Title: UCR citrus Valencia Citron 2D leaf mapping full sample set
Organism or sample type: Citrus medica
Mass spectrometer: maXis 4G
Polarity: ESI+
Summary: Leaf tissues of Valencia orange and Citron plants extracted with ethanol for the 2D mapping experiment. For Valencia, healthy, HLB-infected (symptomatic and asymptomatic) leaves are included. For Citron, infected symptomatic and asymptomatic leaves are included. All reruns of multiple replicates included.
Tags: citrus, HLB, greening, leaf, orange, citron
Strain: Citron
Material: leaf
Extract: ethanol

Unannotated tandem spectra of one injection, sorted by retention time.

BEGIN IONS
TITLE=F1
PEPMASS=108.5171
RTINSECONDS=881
80.9297 81
84.0031 98
87.0022 354
88.0036 128
89.0085 171
95.0109 166
96.0079 380
97.0661 98
98.0128 999
106.0127 120
END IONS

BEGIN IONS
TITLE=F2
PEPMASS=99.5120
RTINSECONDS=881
74.9378 21
78.9980 115
83.9970 26
87.0064 51
88.0048 613
89.0011 171
97.0094 999
98.0071 176
END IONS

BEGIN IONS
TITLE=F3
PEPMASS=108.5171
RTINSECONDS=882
86.0048 73
87.0039 999
94.0106 103
95.0097 55
96.0089 694
96.0638 55
97.0098 139
98.0150 151
104.0184 73
106.0155 66
END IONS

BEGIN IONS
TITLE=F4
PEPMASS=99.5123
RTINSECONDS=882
78.9980 66
87.0048 57
87.0337 57
88.0022 388
89.0012 68
90.9471 145
91.9658 89
96.0099 132
97.0091 999
98.0057 422
END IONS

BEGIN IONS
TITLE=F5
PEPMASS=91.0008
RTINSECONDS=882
75.9443 120
78.9975 541
82.0140 78
87.0035 272
88.0031 999
88.0245 235
88.9993 223
END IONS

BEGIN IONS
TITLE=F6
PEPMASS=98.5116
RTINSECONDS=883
77.9981 81
82.9952 42
86.0084 111
87.0042 999
88.0048 290
95.0115 81
96.0085 873
96.0312 57
96.1142 43
97.0095 381
END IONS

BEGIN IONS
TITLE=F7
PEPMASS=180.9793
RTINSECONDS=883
90.9472 290
98.9731 123
116.9825 161
125.9609 109
130.9641 113
134.9960 132
141.9588 657
157.9742 104
159.9294 104
159.9694 999
END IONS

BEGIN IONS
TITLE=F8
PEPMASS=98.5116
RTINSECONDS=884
77.9983 137
86.0048 48
87.0039 839
88.0041 57
89.9635 30
90.9487 56
92.9460 33
94.9373 31
96.0086 999
97.0076 177
END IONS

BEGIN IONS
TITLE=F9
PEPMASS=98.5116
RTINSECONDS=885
77.9997 82
86.0062 81
87.0039 999
87.1014 30
88.0038 58
88.0219 46
90.9460 68
96.0088 723
97.0084 82
END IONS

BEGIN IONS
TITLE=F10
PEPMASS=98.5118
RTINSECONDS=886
77.9979 36
87.0034 999
88.0018 46
88.0235 20
90.9498 48
95.0113 24
96.0087 780
96.1205 25
97.0086 205
END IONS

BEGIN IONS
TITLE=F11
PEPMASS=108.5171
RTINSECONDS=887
77.9962 120
86.0048 53
87.0042 999
88.9442 50
90.0089 48
95.0137 58
96.0099 936
97.0279 148
97.9911 76
99.0064 64
END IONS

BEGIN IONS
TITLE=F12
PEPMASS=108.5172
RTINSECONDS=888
87.0037 999
88.0232 45
94.0135 42
95.0107 114
96.0090 540
97.0297 136
97.9905 59
98.0142 55
105.0133 152
106.0315 99
END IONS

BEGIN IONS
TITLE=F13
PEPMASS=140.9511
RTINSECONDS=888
74.9401 106
88.9294 106
98.9743 220
109.0280 106
116.9867 172
118.0341 250
125.9581 136
128.9537 97
135.9556 100
140.9518 999
END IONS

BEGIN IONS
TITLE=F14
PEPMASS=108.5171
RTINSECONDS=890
77.9982 85
86.0078 82
87.0026 999
88.0225 42
95.0077 92
96.0083 446
97.0274 393
99.9478 84
104.0085 54
106.0355 113
END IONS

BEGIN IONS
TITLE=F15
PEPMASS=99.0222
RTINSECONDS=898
77.8759 41
86.0034 33
87.0038 999
88.0036 40
88.9526 25
90.9485 97
94.1305 21
96.0104 343
96.1193 49
97.0052 43
END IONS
